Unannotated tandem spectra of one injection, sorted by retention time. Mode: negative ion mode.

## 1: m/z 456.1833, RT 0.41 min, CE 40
| m/z | rel. int. |
|---|---|
| 429.440 | 23 |
| 367.850 | 23 |
| 341.023 | 17 |
| 300.913 | 19 |
| 219.969 | 100 |

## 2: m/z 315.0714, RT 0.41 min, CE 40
| m/z | rel. int. |
|---|---|
| 285.753 | 60 |
| 238.847 | 51 |
| 224.735 | 100 |
| 219.969 | 75 |
| 152.584 | 56 |
| 79.263 | 53 |
| 75.173 | 56 |
| 71.380 | 52 |
| 59.303 | 48 |

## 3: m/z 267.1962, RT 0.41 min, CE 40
| m/z | rel. int. |
|---|---|
| 267.198 | 95 |
| 220.257 | 100 |
| 64.050 | 19 |

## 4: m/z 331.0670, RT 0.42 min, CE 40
| m/z | rel. int. |
|---|---|
| 224.738 | 100 |
| 219.746 | 80 |
| 157.289 | 65 |
| 117.456 | 67 |
| 96.235 | 76 |
| 77.139 | 67 |
| 75.229 | 72 |
| 64.940 | 70 |

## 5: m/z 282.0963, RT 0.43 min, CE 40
| m/z | rel. int. |
|---|---|
| 221.134 | 100 |
| 157.133 | 33 |
| 127.883 | 28 |

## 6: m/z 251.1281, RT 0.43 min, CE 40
| m/z | rel. int. |
|---|---|
| 251.128 | 72 |
| 221.782 | 100 |
| 214.251 | 23 |
| 129.019 | 30 |
| 113.023 | 87 |
| 64.953 | 21 |

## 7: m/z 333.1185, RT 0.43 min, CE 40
| m/z | rel. int. |
|---|---|
| 224.744 | 100 |
| 219.716 | 74 |
| 199.096 | 54 |
| 170.121 | 51 |
| 155.567 | 47 |
| 119.236 | 49 |
| 83.511 | 49 |

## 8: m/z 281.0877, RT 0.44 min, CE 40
| m/z | rel. int. |
|---|---|
| 241.051 | 48 |
| 223.785 | 59 |
| 223.764 | 100 |
| 197.884 | 43 |
| 177.203 | 41 |
| 119.023 | 51 |

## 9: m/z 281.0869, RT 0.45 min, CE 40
| m/z | rel. int. |
|---|---|
| 107.069 | 100 |

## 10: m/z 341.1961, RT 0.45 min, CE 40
| m/z | rel. int. |
|---|---|
| 341.197 | 78 |
| 280.073 | 29 |
| 267.125 | 50 |
| 223.021 | 100 |
| 137.998 | 29 |
| 114.139 | 27 |
| 108.929 | 29 |
| 65.001 | 30 |

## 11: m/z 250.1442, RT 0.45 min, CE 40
| m/z | rel. int. |
|---|---|
| 250.143 | 100 |
| 224.741 | 21 |
| 170.717 | 12 |
| 149.390 | 13 |
| 146.081 | 14 |
| 97.470 | 13 |
| 69.539 | 12 |
| 63.316 | 14 |

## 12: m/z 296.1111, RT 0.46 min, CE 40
| m/z | rel. int. |
|---|---|
| 224.753 | 68 |
| 149.008 | 100 |
| 130.882 | 65 |
| 115.963 | 55 |
| 78.984 | 55 |

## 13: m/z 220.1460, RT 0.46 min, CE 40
| m/z | rel. int. |
|---|---|
| 220.146 | 100 |
| 206.126 | 1 |
| 205.123 | 26 |
| 148.052 | 4 |
| 100.998 | 1 |
| 95.012 | 1 |

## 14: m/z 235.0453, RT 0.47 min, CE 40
| m/z | rel. int. |
|---|---|
| 207.138 | 100 |

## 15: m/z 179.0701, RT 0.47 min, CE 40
| m/z | rel. int. |
|---|---|
| 179.071 | 100 |
| 151.076 | 46 |
| 151.039 | 34 |
| 138.018 | 51 |
| 121.028 | 35 |
| 120.131 | 25 |
| 110.023 | 34 |
| 109.016 | 30 |
| 108.020 | 25 |
| 95.013 | 30 |
| 57.037 | 24 |
| 56.003 | 25 |

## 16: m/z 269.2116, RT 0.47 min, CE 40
| m/z | rel. int. |
|---|---|
| 269.211 | 100 |
| 232.626 | 6 |
| 220.928 | 28 |
| 148.445 | 6 |
| 114.180 | 6 |
| 85.560 | 6 |
| 85.189 | 6 |
| 67.734 | 5 |
| 65.288 | 5 |

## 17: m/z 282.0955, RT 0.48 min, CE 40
| m/z | rel. int. |
|---|---|
| 224.752 | 100 |
| 185.042 | 48 |
| 59.012 | 50 |

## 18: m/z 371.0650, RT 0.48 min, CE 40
| m/z | rel. int. |
|---|---|
| 255.959 | 40 |
| 223.119 | 90 |
| 223.028 | 100 |
| 149.009 | 71 |
| 89.041 | 49 |

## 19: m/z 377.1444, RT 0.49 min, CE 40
| m/z | rel. int. |
|---|---|
| 377.147 | 90 |
| 139.863 | 70 |
| 102.073 | 72 |
| 79.018 | 100 |

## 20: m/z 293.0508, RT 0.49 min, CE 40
| m/z | rel. int. |
|---|---|
| 220.098 | 100 |
| 185.142 | 17 |
| 103.086 | 17 |
| 59.013 | 16 |

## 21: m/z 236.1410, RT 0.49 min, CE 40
| m/z | rel. int. |
|---|---|
| 236.141 | 100 |
| 221.118 | 15 |
| 220.964 | 22 |
| 192.781 | 6 |
| 171.160 | 6 |
| 151.075 | 14 |
| 128.012 | 6 |
| 65.946 | 6 |

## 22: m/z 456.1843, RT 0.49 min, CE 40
| m/z | rel. int. |
|---|---|
| 266.051 | 52 |
| 224.749 | 100 |
| 176.225 | 63 |
| 57.033 | 54 |

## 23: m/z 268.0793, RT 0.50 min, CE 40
| m/z | rel. int. |
|---|---|
| 220.652 | 100 |
| 105.594 | 16 |
| 71.638 | 20 |
| 67.707 | 15 |
| 56.459 | 16 |

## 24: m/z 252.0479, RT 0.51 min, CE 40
| m/z | rel. int. |
|---|---|
| 221.383 | 100 |
| 197.444 | 31 |
| 113.023 | 91 |
| 96.195 | 21 |
| 69.682 | 22 |
| 53.457 | 27 |

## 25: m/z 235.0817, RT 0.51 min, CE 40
| m/z | rel. int. |
|---|---|
| 235.080 | 22 |
| 221.145 | 100 |
| 221.120 | 25 |
| 207.140 | 30 |
| 73.028 | 24 |
| 58.897 | 20 |

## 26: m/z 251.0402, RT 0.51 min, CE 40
| m/z | rel. int. |
|---|---|
| 224.746 | 78 |
| 223.134 | 64 |
| 121.153 | 35 |
| 113.023 | 100 |
| 68.990 | 44 |

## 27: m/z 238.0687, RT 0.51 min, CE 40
| m/z | rel. int. |
|---|---|
| 223.027 | 23 |
| 221.640 | 16 |
| 221.614 | 20 |
| 176.501 | 10 |
| 173.044 | 12 |
| 113.023 | 100 |
| 74.812 | 10 |

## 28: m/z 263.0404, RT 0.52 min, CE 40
| m/z | rel. int. |
|---|---|
| 230.497 | 27 |
| 221.007 | 100 |
| 56.868 | 21 |
| 54.566 | 23 |

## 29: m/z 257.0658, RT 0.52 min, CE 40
| m/z | rel. int. |
|---|---|
| 221.777 | 100 |
| 70.025 | 26 |

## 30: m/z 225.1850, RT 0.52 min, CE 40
| m/z | rel. int. |
|---|---|
| 225.186 | 76 |
| 220.141 | 100 |
| 220.114 | 62 |

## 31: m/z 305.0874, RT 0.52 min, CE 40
| m/z | rel. int. |
|---|---|
| 242.621 | 30 |
| 220.308 | 60 |
| 220.282 | 100 |
| 189.601 | 29 |
| 142.113 | 33 |
| 84.524 | 26 |
| 79.941 | 30 |
| 66.305 | 28 |

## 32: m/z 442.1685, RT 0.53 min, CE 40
| m/z | rel. int. |
|---|---|
| 423.482 | 23 |
| 293.330 | 24 |
| 219.956 | 100 |
| 219.930 | 49 |
| 185.829 | 20 |
| 148.189 | 19 |
| 123.018 | 21 |
| 67.021 | 25 |

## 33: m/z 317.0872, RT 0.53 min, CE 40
| m/z | rel. int. |
|---|---|
| 224.753 | 100 |
| 132.265 | 51 |
| 68.997 | 61 |
| 58.730 | 53 |

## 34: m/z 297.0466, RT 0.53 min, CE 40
| m/z | rel. int. |
|---|---|
| 297.047 | 100 |
| 283.794 | 9 |
| 264.985 | 24 |
| 149.009 | 44 |

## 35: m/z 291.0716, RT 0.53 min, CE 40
| m/z | rel. int. |
|---|---|
| 238.225 | 44 |
| 224.743 | 100 |
| 216.241 | 41 |
| 201.824 | 41 |
| 99.008 | 40 |

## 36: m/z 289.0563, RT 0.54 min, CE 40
| m/z | rel. int. |
|---|---|
| 224.756 | 89 |
| 224.733 | 100 |
| 166.151 | 65 |
| 115.413 | 52 |
| 63.842 | 52 |
| 52.167 | 52 |

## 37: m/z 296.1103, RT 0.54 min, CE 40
| m/z | rel. int. |
|---|---|
| 149.007 | 100 |
| 90.033 | 49 |
| 83.922 | 40 |
| 65.969 | 46 |

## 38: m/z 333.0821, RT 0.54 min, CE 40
| m/z | rel. int. |
|---|---|
| 268.373 | 41 |
| 220.703 | 90 |
| 220.678 | 100 |
| 211.319 | 38 |
| 197.690 | 35 |
| 197.601 | 38 |
| 145.484 | 41 |
| 131.347 | 37 |
| 83.959 | 36 |
| 79.776 | 37 |
| 60.554 | 35 |
| 50.686 | 35 |

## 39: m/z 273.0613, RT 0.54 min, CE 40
| m/z | rel. int. |
|---|---|
| 217.966 | 98 |
| 193.944 | 83 |
| 169.078 | 100 |
| 100.989 | 83 |

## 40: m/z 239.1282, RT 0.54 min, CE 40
| m/z | rel. int. |
|---|---|
| 224.760 | 12 |
| 224.028 | 9 |
| 223.028 | 100 |
| 121.010 | 7 |
| 74.990 | 9 |

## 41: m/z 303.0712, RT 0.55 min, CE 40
| m/z | rel. int. |
|---|---|
| 221.247 | 93 |
| 221.222 | 100 |
| 84.110 | 45 |
| 84.035 | 41 |
| 70.982 | 47 |

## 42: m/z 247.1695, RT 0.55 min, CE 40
| m/z | rel. int. |
|---|---|
| 247.170 | 89 |
| 231.208 | 20 |
| 221.022 | 100 |
| 165.013 | 22 |
| 119.949 | 20 |
| 109.847 | 23 |
| 55.082 | 19 |

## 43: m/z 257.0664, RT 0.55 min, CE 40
| m/z | rel. int. |
|---|---|
| 224.759 | 90 |
| 224.737 | 100 |
| 56.497 | 54 |
| 54.104 | 66 |
| 51.810 | 60 |

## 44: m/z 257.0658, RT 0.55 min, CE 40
| m/z | rel. int. |
|---|---|
| 222.790 | 31 |
| 216.990 | 16 |
| 212.829 | 32 |
| 188.932 | 17 |
| 183.987 | 9 |
| 183.911 | 14 |
| 180.852 | 8 |
| 168.959 | 9 |
| 166.909 | 12 |
| 156.894 | 34 |
| 145.941 | 17 |
| 144.942 | 37 |
| 110.974 | 100 |
| 103.919 | 11 |
| 101.951 | 13 |
| 100.952 | 50 |
| 99.924 | 15 |
| 96.086 | 8 |

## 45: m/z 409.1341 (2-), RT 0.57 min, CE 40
| m/z | rel. int. |
|---|---|
| 370.808 | 11 |
| 364.798 | 41 |
| 353.800 | 4 |
| 352.798 | 81 |
| 320.809 | 15 |
| 308.808 | 51 |
| 284.809 | 7 |
| 282.794 | 6 |
| 280.868 | 13 |
| 280.814 | 5 |
| 264.819 | 31 |
| 263.774 | 7 |
| 262.858 | 28 |
| 262.807 | 5 |
| 252.818 | 14 |
| 236.878 | 8 |
| 236.824 | 7 |
| 234.807 | 5 |
| 218.868 | 61 |
| 178.873 | 7 |
| 176.857 | 11 |
| 175.849 | 7 |
| 174.878 | 100 |
| 162.877 | 4 |
| 160.862 | 4 |
| 130.888 | 52 |
| 103.919 | 8 |
| 87.924 | 7 |

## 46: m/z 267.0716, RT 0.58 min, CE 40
| m/z | rel. int. |
|---|---|
| 263.773 | 50 |
| 248.876 | 36 |
| 238.861 | 60 |
| 222.866 | 78 |
| 220.867 | 54 |
| 220.785 | 67 |
| 196.869 | 46 |
| 178.857 | 88 |
| 106.927 | 35 |
| 103.919 | 100 |
| 90.932 | 79 |
| 87.924 | 42 |

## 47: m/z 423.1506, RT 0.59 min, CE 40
| m/z | rel. int. |
|---|---|
| 377.110 | 20 |
| 366.809 | 48 |
| 350.803 | 45 |
| 306.813 | 50 |
| 278.792 | 29 |
| 276.858 | 44 |
| 232.822 | 26 |
| 227.201 | 60 |
| 221.208 | 75 |
| 205.861 | 41 |
| 188.876 | 33 |
| 174.860 | 22 |
| 146.938 | 25 |
| 146.883 | 41 |
| 144.922 | 20 |
| 144.888 | 37 |
| 115.919 | 23 |
| 103.919 | 51 |
| 102.948 | 31 |
| 100.925 | 36 |
| 99.924 | 100 |
| 87.924 | 57 |
| 51.967 | 21 |

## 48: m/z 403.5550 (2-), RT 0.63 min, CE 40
| m/z | rel. int. |
|---|---|
| 728.156 | 9 |
| 444.856 | 5 |
| 403.555 | 15 |
| 382.549 | 5 |
| 343.225 | 3 |
| 339.077 | 5 |
| 336.027 | 4 |
| 315.023 | 4 |
| 272.957 | 5 |
| 267.232 | 28 |
| 218.324 | 30 |
| 211.002 | 6 |
| 190.928 | 20 |
| 189.930 | 8 |
| 188.932 | 3 |
| 158.924 | 7 |
| 152.995 | 5 |
| 146.937 | 25 |
| 145.940 | 8 |
| 144.942 | 4 |
| 134.046 | 35 |
| 102.947 | 23 |
| 101.951 | 7 |
| 100.952 | 5 |
| 96.968 | 6 |
| 87.924 | 5 |
| 78.958 | 100 |
| 74.990 | 3 |

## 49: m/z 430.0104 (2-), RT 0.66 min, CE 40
| m/z | rel. int. |
|---|---|
| 781.070 | 5 |
| 535.084 | 5 |
| 383.769 | 5 |
| 299.175 | 4 |
| 230.853 | 5 |
| 218.862 | 33 |
| 217.516 | 4 |
| 99.924 | 9 |
| 94.166 | 4 |
| 78.958 | 100 |
| 70.956 | 4 |

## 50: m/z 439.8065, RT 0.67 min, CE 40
| m/z | rel. int. |
|---|---|
| 288.343 | 40 |
| 205.859 | 76 |
| 164.045 | 47 |
| 103.919 | 68 |
| 99.925 | 100 |
| 75.111 | 36 |

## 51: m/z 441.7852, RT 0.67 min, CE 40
| m/z | rel. int. |
|---|---|
| 303.454 | 21 |
| 283.800 | 31 |
| 254.027 | 14 |
| 218.491 | 47 |
| 218.464 | 100 |
| 210.612 | 16 |
| 195.939 | 16 |
| 115.209 | 13 |
| 51.208 | 13 |

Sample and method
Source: Edwardsiella tarda
MS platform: Agilent 6470A
Run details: treatment: control (no arginine); medium: M9 minimal medium; material: Bacterial cells; time: 5 h; strain: ATCC 15947; chromatography: Normal phase; Agilent ZORBAX Eclipse Plus C18 (100 x 2.1 mm, 3.5 µm)
Data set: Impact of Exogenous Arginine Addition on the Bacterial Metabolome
